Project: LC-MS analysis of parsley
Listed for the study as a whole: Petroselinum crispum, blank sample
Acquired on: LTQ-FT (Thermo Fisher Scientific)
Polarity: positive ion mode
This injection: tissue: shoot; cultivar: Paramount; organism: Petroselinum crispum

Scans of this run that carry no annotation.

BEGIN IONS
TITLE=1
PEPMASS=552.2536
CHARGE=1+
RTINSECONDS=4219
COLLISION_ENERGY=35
403.3885 4
404.4896 19
405.2947 100
423.2050 7
477.3312 7
END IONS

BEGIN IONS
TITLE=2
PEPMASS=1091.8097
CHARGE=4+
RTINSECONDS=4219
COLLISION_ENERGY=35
929.4994 14
1014.5330 10
1022.1293 43
1058.9313 100
1061.6827 6
1072.2498 18
1105.1782 22
1142.9872 45
1191.7462 46
1192.4175 11
1220.9900 36
1221.9432 6
1223.2173 10
1279.6287 8
1280.4907 9
1313.5199 13
1336.1034 12
1350.9611 14
1362.3273 60
1363.1521 6
1392.6979 34
1393.3102 16
1405.8630 11
1411.0677 14
1411.7170 19
1572.1718 13
1607.8333 10
1831.0021 6
END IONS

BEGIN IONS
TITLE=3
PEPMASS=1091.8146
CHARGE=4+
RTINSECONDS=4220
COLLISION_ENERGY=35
938.3463 5
1015.5886 5
1022.2480 28
1048.6824 6
1054.7959 12
1058.9832 100
1072.6285 15
1105.3604 6
1143.1532 39
1192.1824 31
1221.2043 27
1221.8916 5
1273.5214 5
1279.9751 7
1301.4705 7
1313.7532 40
1336.2872 9
1356.7374 5
1362.4896 47
1363.1019 5
1384.1147 6
1392.6500 26
1393.2626 17
1405.7018 6
1411.6626 28
1448.5757 5
1713.9684 10
1787.6340 4
END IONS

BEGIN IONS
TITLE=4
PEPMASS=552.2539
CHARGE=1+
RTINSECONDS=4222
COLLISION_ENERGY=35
403.4103 4
404.4832 17
405.2878 100
422.2057 3
423.0920 9
477.2505 7
END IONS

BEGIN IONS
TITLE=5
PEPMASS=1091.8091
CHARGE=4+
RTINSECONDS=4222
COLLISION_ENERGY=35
767.4112 9
929.3732 15
930.4524 7
938.5190 6
1011.2068 7
1022.1654 57
1048.6760 12
1054.9860 7
1058.8220 100
1061.0928 7
1105.2190 27
1142.9696 39
1191.9624 44
1220.9534 37
1223.0787 13
1279.8748 12
1301.2745 7
1313.5603 27
1327.0325 6
1336.2206 13
1362.3536 53
1363.4149 7
1392.8060 53
1411.4491 19
1466.4816 11
1657.6344 12
1713.9730 12
1787.6058 7
END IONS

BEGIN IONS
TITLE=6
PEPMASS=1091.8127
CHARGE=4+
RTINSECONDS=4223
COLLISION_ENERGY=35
659.4514 6
938.6022 6
1015.3468 6
1022.1343 33
1048.7026 5
1054.6752 13
1058.9268 100
1059.9557 12
1072.2222 13
1105.4583 18
1138.0393 6
1143.0522 64
1192.0332 37
1220.9915 27
1223.3345 10
1301.4863 5
1313.5978 38
1336.2299 8
1353.2314 6
1356.6227 8
1362.4698 62
1392.9769 47
1411.5490 38
1466.0280 5
1657.8689 5
1714.2804 13
1787.7843 8
1970.0062 5
END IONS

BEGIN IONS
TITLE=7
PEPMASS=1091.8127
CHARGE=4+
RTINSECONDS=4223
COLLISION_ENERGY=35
482.8580 48
704.1804 27
766.4932 20
767.4810 43
805.8165 15
830.1951 14
865.4357 16
893.2180 34
911.3092 25
929.4176 68
937.0060 39
985.6239 18
1004.0587 23
1022.2078 18
1027.3198 55
1064.0077 20
1064.7292 15
1073.3342 30
1073.9790 17
1142.9553 58
1219.6989 30
1220.8716 35
1271.2034 21
1356.6439 14
1362.2411 100
1450.2742 34
1467.3379 17
1657.5730 45
END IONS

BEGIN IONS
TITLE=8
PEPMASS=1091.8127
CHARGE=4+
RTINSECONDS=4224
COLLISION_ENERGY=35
572.3818 3
1022.3578 22
1045.4338 5
1048.8850 4
1059.1021 100
1060.2864 7
1072.2815 4
1072.8994 7
1105.3545 18
1143.1913 29
1192.2549 24
1221.3568 43
1280.1963 14
1301.2816 6
1313.5254 19
1314.1898 8
1325.2173 4
1336.4955 11
1362.5916 49
1363.2869 16
1384.1140 4
1392.9760 32
1393.8510 6
1405.9366 8
1411.8175 28
1466.7220 6
1657.6681 4
1714.4620 5
END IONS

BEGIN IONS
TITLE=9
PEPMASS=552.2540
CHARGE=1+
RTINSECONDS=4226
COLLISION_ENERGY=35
403.3187 4
404.4255 18
405.2496 100
422.2866 3
423.1226 9
477.3378 8
END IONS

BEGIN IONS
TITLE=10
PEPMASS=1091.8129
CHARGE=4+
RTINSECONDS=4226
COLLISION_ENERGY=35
512.3445 14
572.2003 17
767.4356 39
929.2368 26
1022.2510 56
1023.9230 18
1054.6594 11
1058.6934 69
1059.5175 50
1064.6738 21
1066.5840 12
1105.3093 63
1143.0378 69
1150.2261 13
1152.8708 11
1191.8289 28
1192.4714 25
1221.0950 77
1279.6650 14
1313.4792 68
1336.6903 12
1339.0189 23
1362.5779 100
1384.2140 11
1392.6965 19
1411.4362 39
1608.0883 13
1787.2494 19
END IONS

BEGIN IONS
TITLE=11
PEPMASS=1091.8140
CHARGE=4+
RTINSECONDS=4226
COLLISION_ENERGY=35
929.4673 6
1011.0110 13
1014.9382 10
1022.1274 28
1023.1145 7
1047.7987 7
1054.6028 7
1056.0688 10
1058.8119 100
1059.5073 17
1072.3516 9
1105.4514 22
1143.0714 68
1192.1792 50
1221.1018 61
1279.8984 18
1301.3915 8
1313.7195 54
1329.8495 7
1336.3041 16
1356.5610 10
1362.5121 97
1392.8810 53
1411.5758 10
1608.0934 16
1714.0115 8
1787.8300 10
1831.2318 7
END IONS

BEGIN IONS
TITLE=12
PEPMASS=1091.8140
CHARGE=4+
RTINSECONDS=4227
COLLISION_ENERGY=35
431.1688 23
492.3036 20
678.5076 15
715.1201 23
719.5490 13
767.5142 100
772.1793 13
839.5054 18
857.3354 61
875.0554 16
893.5481 25
929.5479 78
932.1089 73
941.2505 12
1026.6633 29
1063.8701 21
1064.5000 31
1073.4705 100
1074.7650 31
1154.5972 13
1303.5355 19
1354.8070 19
1393.0547 20
1406.0299 12
1407.4844 47
END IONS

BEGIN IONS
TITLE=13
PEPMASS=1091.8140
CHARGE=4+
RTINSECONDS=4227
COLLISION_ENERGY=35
812.9717 5
1011.2986 5
1022.1602 36
1022.8276 6
1054.7429 11
1059.0671 100
1060.1863 9
1072.5424 7
1105.4662 18
1143.1992 33
1143.9207 6
1191.9006 12
1192.6776 8
1221.5088 44
1279.8308 11
1301.4232 6
1313.8047 26
1336.4441 11
1356.4027 5
1357.2385 5
1362.8154 47
1393.0215 38
1393.8690 7
1406.0802 5
1411.8406 22
1607.8900 4
1714.1903 6
1787.9978 5
END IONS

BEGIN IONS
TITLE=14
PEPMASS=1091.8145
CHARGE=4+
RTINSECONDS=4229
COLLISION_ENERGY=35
538.4059 6
626.1024 4
678.2456 11
732.5742 8
767.3576 71
791.1392 8
800.7330 17
819.6575 6
865.4182 10
882.2819 8
898.3828 11
911.0980 12
928.1234 9
929.3286 100
931.5994 11
945.2229 15
961.8511 6
1014.8748 27
1057.2637 21
1073.5480 7
1191.0200 6
1402.0563 4
1417.1803 24
1495.4510 13
1501.1653 5
END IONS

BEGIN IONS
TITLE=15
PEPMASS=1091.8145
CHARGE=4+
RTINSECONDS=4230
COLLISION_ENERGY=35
938.3264 8
1022.2345 25
1023.3889 5
1052.0541 5
1059.1171 100
1059.9868 9
1072.3604 10
1105.1868 10
1105.8882 21
1138.5935 5
1142.7428 7
1143.5215 36
1192.0189 16
1192.7094 9
1220.9658 14
1221.5818 25
1279.9193 13
1313.9221 26
1336.4264 11
1357.1477 7
1362.3248 9
1362.9563 37
1393.0553 31
1393.9143 9
1405.9399 7
1411.8519 29
1657.6422 8
1714.3051 10
END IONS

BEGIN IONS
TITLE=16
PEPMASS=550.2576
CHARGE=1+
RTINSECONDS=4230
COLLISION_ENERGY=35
403.2264 100
421.0557 9
475.3353 8
532.1628 2
END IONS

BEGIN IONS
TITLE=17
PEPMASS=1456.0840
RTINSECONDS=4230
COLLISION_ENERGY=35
625.4905 25
754.4353 18
807.2961 6
813.5704 21
841.7169 7
852.4158 6
875.5855 15
928.6632 10
985.4780 8
1064.7998 11
1112.5275 4
1137.7994 11
1223.3209 12
1279.6637 8
1293.5858 7
1323.9835 10
1388.4797 16
1389.5522 12
1392.8010 100
1393.4288 6
1411.2898 7
1420.3823 7
1428.8475 11
1432.2589 12
1434.4753 14
1436.8646 7
1439.0121 8
END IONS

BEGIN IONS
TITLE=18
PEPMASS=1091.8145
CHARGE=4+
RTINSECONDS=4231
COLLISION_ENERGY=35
938.1326 5
985.9027 4
1022.4495 29
1023.3938 4
1028.3018 5
1048.7408 5
1054.8540 4
1059.3055 100
1060.7375 8
1072.7909 12
1105.7133 22
1143.0228 11
1143.6943 28
1192.4207 29
1221.7119 25
1314.0859 29
1325.3987 4
1336.3157 5
1357.2172 5
1362.9425 68
1392.9807 15
1393.7081 16
1411.5170 9
1412.1188 16
1658.3840 6
1714.2019 4
1714.9681 7
1888.8860 4
END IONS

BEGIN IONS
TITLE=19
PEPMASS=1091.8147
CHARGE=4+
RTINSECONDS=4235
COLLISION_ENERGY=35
938.2601 5
1022.0017 4
1022.6310 35
1051.9783 11
1054.7018 6
1059.3579 100
1072.3329 6
1073.1011 6
1105.4547 19
1143.4166 48
1192.2742 29
1193.1219 10
1221.5884 32
1253.4734 5
1280.0901 8
1280.7450 4
1314.1661 39
1336.4927 6
1337.2412 10
1357.4023 5
1362.4352 12
1363.0513 73
1392.9944 31
1393.8207 16
1412.1414 38
1466.8569 6
1608.5083 6
1714.7389 5
END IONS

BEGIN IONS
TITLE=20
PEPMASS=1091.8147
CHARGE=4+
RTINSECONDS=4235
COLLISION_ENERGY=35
312.0825 11
671.3650 5
678.5767 24
767.3073 39
807.4752 4
813.6013 14
817.6091 7
887.1356 19
929.3263 100
957.3906 8
1012.0933 6
1023.8605 21
1027.1409 13
1027.8352 15
1044.9862 11
1047.3044 5
1063.6624 6
1065.0190 6
1073.6382 14
END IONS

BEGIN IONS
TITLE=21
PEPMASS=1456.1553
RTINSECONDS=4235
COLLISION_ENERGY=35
586.1781 8
813.6049 12
906.0856 8
937.8514 16
954.5729 11
972.7468 9
1045.0121 15
1047.6456 11
1051.3994 16
1112.8928 9
1166.8953 9
1203.6289 7
1214.7466 18
1221.5396 11
1222.3049 7
1271.1943 6
1289.2219 7
1302.6364 11
1334.2695 11
1335.8013 10
1336.5177 9
1357.2500 7
1357.9501 7
1384.8273 5
1392.7117 100
1393.4469 15
1423.7042 48
1432.6111 15
END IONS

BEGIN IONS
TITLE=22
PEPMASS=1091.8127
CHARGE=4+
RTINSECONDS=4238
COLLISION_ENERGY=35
1022.6547 25
1049.2098 5
1054.7466 7
1059.2155 100
1072.8459 9
1105.8669 11
1143.3021 36
1192.2799 16
1192.9368 6
1215.3843 4
1221.5739 26
1224.0219 6
1279.9128 4
1280.5984 7
1313.8395 23
1314.5187 12
1336.5110 5
1337.1532 4
1353.6946 6
1357.3544 5
1362.5394 7
1363.1417 37
1392.6644 6
1393.4557 17
1394.1569 5
1412.0836 23
1572.8851 9
1714.6696 5
END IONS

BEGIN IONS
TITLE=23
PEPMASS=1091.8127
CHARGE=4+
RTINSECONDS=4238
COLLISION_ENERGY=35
735.4005 11
747.3331 8
767.3777 13
800.3126 24
812.7700 8
831.5549 7
893.3690 28
929.2594 100
1025.0415 19
1034.3735 5
1063.1761 8
1073.2600 19
1074.4167 16
1173.5823 19
1496.8501 18
END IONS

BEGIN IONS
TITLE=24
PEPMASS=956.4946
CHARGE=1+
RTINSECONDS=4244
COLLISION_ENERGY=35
671.3392 6
705.5774 9
776.4756 5
794.3684 100
818.5917 2
902.5068 4
920.4700 5
END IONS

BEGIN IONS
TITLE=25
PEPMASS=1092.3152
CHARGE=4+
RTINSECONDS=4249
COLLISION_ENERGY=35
767.3803 9
929.5415 25
938.1617 7
1014.8062 20
1021.9614 54
1048.5573 9
1055.0193 8
1058.8070 60
1073.0999 8
1142.9587 13
1192.0344 8
1212.2423 7
1218.3440 7
1220.9177 35
1223.3428 6
1252.9644 10
1280.1010 8
1298.3622 10
1313.8169 24
1336.1547 24
1353.5319 10
1356.4796 24
1362.4092 100
1392.8947 36
1411.2150 21
1448.5707 9
1561.6886 6
1713.8612 9
END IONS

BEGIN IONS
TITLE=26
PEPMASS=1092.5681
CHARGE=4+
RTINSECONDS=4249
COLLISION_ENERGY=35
929.2878 6
938.5450 7
1011.0127 4
1022.0771 14
1022.7140 6
1059.0852 100
1060.0452 7
1105.5255 11
1138.7666 4
1143.0874 40
1155.6974 4
1192.0720 29
1215.4470 7
1220.9207 34
1252.9751 4
1279.7695 4
1301.6147 4
1313.6116 46
1336.1041 4
1356.7620 6
1362.4722 51
1392.8182 31
1411.6929 23
1466.2826 7
1714.2346 8
1787.7587 8
1831.5416 5
1970.4081 4
END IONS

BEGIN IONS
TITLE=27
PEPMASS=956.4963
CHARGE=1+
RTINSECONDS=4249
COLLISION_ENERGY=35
671.3997 7
705.4435 10
776.3674 7
794.4298 100
818.3829 4
902.4598 4
920.4777 4
END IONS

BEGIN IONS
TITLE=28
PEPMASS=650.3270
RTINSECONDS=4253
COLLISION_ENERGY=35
191.2101 3
224.9126 11
274.1420 4
311.2496 3
317.0673 5
323.0146 3
329.1110 12
333.2500 4
341.2959 12
375.1456 72
383.1678 4
401.3097 8
418.2156 14
429.1884 2
446.2488 5
503.3405 3
504.3295 7
519.9407 4
521.2197 100
575.2793 11
632.0617 9
END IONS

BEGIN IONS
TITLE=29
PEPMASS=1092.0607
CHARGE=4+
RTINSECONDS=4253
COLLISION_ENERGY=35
492.4053 7
549.5374 14
572.3458 13
610.4664 14
681.2257 4
731.0819 8
748.5408 11
815.2217 18
840.0916 7
859.7048 6
928.4165 28
929.5449 100
962.5736 16
971.6458 9
1036.4293 10
1058.6525 99
1069.4612 31
1143.0894 17
1220.9368 36
1279.5906 15
1313.3762 56
1352.4435 7
1362.6437 22
1364.6698 37
1366.0981 11
1411.2773 27
1714.0385 9
1969.4642 9
END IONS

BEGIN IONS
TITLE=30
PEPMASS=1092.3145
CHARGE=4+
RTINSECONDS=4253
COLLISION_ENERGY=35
572.0323 5
659.0950 4
808.2299 4
865.6392 4
929.1406 16
1022.0898 13
1048.8005 4
1054.5656 17
1056.0264 5
1058.6797 100
1059.5925 5
1063.8435 5
1072.1464 5
1073.3950 6
1143.2977 8
1166.7007 11
1192.0007 6
1192.7628 7
1220.9448 37
1223.1589 5
1313.3342 21
1362.1709 28
1362.9565 8
1392.7203 17
1410.9895 3
1607.7413 6
1754.6583 4
1787.3605 7
END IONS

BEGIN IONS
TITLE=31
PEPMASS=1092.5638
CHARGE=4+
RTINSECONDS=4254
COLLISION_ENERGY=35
1022.2277 9
1028.4441 7
1047.3164 12
1048.9503 8
1054.9065 10
1058.9797 48
1072.4509 7
1105.3838 28
1143.2054 34
1192.1504 29
1221.1887 19
1246.9525 7
1307.5505 6
1313.4922 18
1357.0161 14
1362.6469 100
1392.8021 9
1400.1508 10
1405.9960 12
1411.9579 10
1449.6051 9
1467.1896 7
1590.7423 8
1599.2429 13
1608.1235 11
1713.8365 12
1788.0276 23
1888.4652 9
END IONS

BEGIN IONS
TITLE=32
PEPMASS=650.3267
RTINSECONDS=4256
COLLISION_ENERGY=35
191.2211 3
211.0746 2
223.0557 2
225.1938 8
251.2158 5
265.0280 2
274.1913 6
317.1106 6
329.0682 9
333.0721 4
341.3548 13
369.1741 2
373.0890 2
375.1741 68
397.3377 2
401.2844 4
418.2269 15
429.2629 2
437.1420 3
446.2342 2
453.1266 2
504.2340 5
521.2585 100
575.3610 9
632.3488 5
633.3106 2
END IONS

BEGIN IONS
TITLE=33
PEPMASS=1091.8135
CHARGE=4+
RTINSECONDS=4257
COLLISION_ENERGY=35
659.1226 25
693.3089 13
732.0892 12
929.3314 29
953.7616 13
1021.9364 29
1054.5084 20
1058.9255 65
1138.0984 16
1192.3765 28
1215.1980 22
1220.6099 32
1221.2136 12
1222.6299 15
1270.9453 27
1272.9675 15
1302.4915 18
1304.2383 22
1323.9846 19
1324.7897 15
1356.0615 23
1362.2626 16
1392.6034 100
1393.2467 15
1411.4816 70
1466.8804 12
1572.0125 26
1658.6198 13
END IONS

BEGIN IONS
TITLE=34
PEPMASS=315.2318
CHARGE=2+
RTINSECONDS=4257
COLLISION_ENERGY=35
147.0973 3
173.2577 9
183.0911 2
189.1209 2
203.1609 4
209.0653 5
223.1479 6
225.2488 7
231.1254 2
241.1334 5
255.1105 17
265.1483 36
267.2954 3
269.1878 7
270.9514 4
283.1893 100
286.3605 7
287.2752 5
296.5015 18
297.2668 40
END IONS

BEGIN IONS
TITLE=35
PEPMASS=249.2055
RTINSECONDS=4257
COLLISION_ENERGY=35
100.8692 7
114.9200 29
116.9977 17
172.9619 100
174.9791 10
191.1333 3
231.1263 18
END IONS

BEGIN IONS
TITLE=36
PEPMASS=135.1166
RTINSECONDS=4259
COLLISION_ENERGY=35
56.9726 2
78.9178 3
92.9286 30
106.9642 100
118.9960 10
END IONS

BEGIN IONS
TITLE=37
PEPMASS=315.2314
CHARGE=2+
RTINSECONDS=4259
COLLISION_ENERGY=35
161.0554 2
171.0172 3
173.0424 6
203.1445 3
209.1801 4
223.2511 4
225.1378 7
227.1859 2
231.2523 4
241.1714 5
255.1475 14
265.1729 33
269.1064 6
271.2036 3
283.2910 100
286.3968 7
287.3741 3
297.0769 61
298.2090 2
END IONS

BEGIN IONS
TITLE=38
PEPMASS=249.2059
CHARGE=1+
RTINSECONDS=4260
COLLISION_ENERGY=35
100.9161 6
114.9949 29
116.9696 10
172.9311 100
175.0077 7
191.1315 2
202.9639 4
231.1237 16
END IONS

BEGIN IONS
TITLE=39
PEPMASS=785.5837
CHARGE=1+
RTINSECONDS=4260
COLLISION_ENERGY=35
270.9100 25
343.4120 36
411.3079 21
455.4800 16
463.2975 100
473.0787 22
497.2054 24
504.5172 54
519.0466 20
521.6232 69
523.5087 70
603.1057 34
623.1550 54
635.3528 30
650.9569 48
653.4327 22
671.7693 48
686.9912 37
689.6518 19
695.3066 44
699.0579 27
729.2116 32
742.9191 25
750.2060 33
754.6739 31
767.2200 37
767.8602 31
768.6979 22
END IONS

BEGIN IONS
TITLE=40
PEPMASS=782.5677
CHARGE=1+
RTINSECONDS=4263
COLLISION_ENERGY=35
359.4180 4
381.7183 3
382.3933 4
401.4395 4
451.2285 3
488.0436 6
501.3362 8
502.5071 66
506.5019 5
520.5365 100
553.5839 5
573.6320 6
593.3030 5
599.3243 3
603.0281 3
618.5649 16
620.5193 13
642.8730 11
650.6042 9
669.5135 5
682.0109 5
720.0615 11
721.6843 4
723.1527 10
738.3546 6
END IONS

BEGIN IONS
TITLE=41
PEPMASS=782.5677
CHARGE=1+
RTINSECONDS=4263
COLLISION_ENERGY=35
251.1587 9
271.1691 8
386.1580 7
403.1907 19
442.8137 7
454.8346 5
473.4257 7
493.3447 5
502.4639 100
503.5984 23
519.1965 22
520.2635 78
521.4250 10
523.1731 5
537.4105 4
554.4168 9
600.7111 5
601.3127 10
603.2137 13
616.1349 13
620.3248 12
621.6295 6
651.3237 14
670.7033 6
693.1497 9
722.6120 14
724.4072 5
739.4857 11
END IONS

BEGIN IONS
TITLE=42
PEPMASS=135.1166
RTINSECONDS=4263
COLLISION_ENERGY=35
78.9975 2
92.9978 30
107.0187 100
118.9796 10
END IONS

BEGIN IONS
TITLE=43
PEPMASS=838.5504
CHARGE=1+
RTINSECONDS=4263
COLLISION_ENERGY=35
263.1357 4
313.3109 100
314.1933 3
319.1473 3
330.9518 3
337.4163 37
354.8019 5
429.2963 6
467.0917 2
473.2242 7
491.2245 3
493.3009 3
536.6127 2
539.3497 5
541.2745 78
565.2382 39
575.5089 83
577.5781 4
592.8188 6
593.5761 2
724.2540 3
762.4340 2
769.6612 2
803.3142 21
803.9750 4
820.1454 6
821.7087 8
END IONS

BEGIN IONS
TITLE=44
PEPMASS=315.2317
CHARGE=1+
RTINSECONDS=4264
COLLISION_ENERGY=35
147.0274 3
171.1409 3
173.1333 8
183.1145 2
203.0222 4
209.1288 4
223.1104 2
225.2661 4
227.2231 2
239.2638 2
241.1642 5
255.1255 13
257.0597 2
265.1786 30
269.2366 5
271.1058 4
273.3078 2
283.1786 100
286.2931 7
287.3455 2
297.1958 43
298.2234 3
END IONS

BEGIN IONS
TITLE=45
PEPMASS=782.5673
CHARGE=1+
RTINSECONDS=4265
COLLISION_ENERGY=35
264.8896 3
310.0786 4
435.7498 6
446.2823 3
455.4609 5
472.2200 5
502.5002 100
503.2280 5
520.3946 90
549.4767 6
599.4605 4
615.5059 5
619.6104 13
620.5564 33
640.4714 7
642.7914 13
648.3892 2
679.6074 4
682.6774 4
698.6125 5
719.3509 5
723.4969 3
735.7784 9
737.5346 5
738.4311 5
752.4578 9
763.4395 6
765.7475 6
END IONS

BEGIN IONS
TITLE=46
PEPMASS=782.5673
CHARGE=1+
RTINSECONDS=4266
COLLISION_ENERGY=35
271.3005 3
329.3548 3
402.2880 4
403.2206 15
490.2231 4
493.5028 5
502.3735 100
503.3809 28
505.1956 6
519.0340 5
520.3221 62
521.5575 40
524.3416 3
529.1875 3
551.3949 11
553.3695 3
599.8582 7
600.4600 7
620.4785 5
621.3954 11
651.2478 21
655.2052 3
663.5031 10
709.4564 6
727.6258 3
739.3417 3
747.4141 7
765.3399 14
END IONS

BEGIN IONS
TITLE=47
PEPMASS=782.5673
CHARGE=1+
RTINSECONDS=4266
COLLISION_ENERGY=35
270.9144 23
272.1717 32
320.1566 19
329.3843 10
330.3005 17
337.0760 12
368.2292 10
404.3214 23
411.1984 12
423.3927 15
447.4944 15
456.4611 9
502.7393 52
504.4542 75
520.5612 58
522.4480 100
523.6846 7
599.0799 16
601.5152 16
668.4203 15
730.5754 33
738.4311 16
748.5582 13
766.2148 79
767.3265 29
END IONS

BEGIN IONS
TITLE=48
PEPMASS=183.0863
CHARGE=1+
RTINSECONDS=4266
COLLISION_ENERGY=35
68.8905 4
98.8613 3
110.9373 4
128.9695 11
141.9521 17
146.9520 61
164.9503 100
END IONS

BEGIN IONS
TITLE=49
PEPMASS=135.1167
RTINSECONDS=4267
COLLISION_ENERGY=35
78.9602 2
92.9020 31
107.0012 100
119.0903 11
END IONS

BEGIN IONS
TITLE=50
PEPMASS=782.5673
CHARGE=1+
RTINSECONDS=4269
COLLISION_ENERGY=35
285.2940 2
395.1339 6
455.0671 10
487.5853 9
502.3760 100
518.4734 9
520.4268 71
529.1698 4
536.3392 6
569.6140 3
599.1882 3
605.6815 19
620.4547 13
648.3718 4
649.1762 10
662.6396 2
693.9256 10
723.4971 4
729.5184 5
736.1906 5
764.4579 3
END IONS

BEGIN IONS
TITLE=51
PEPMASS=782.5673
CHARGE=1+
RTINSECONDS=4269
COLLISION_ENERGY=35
258.8398 8
275.8346 8
281.1721 8
403.3759 49
455.2068 12
465.1852 11
477.3092 8
481.3203 10
491.4633 9
503.4100 38
519.2708 7
520.3227 100
521.2325 52
573.7688 7
595.5096 8
599.4311 35
600.7652 22
603.4473 11
607.3703 18
614.3563 5
620.7814 7
621.6501 9
626.9518 12
651.2079 18
737.5421 6
739.5776 16
747.0701 16
765.7403 17
END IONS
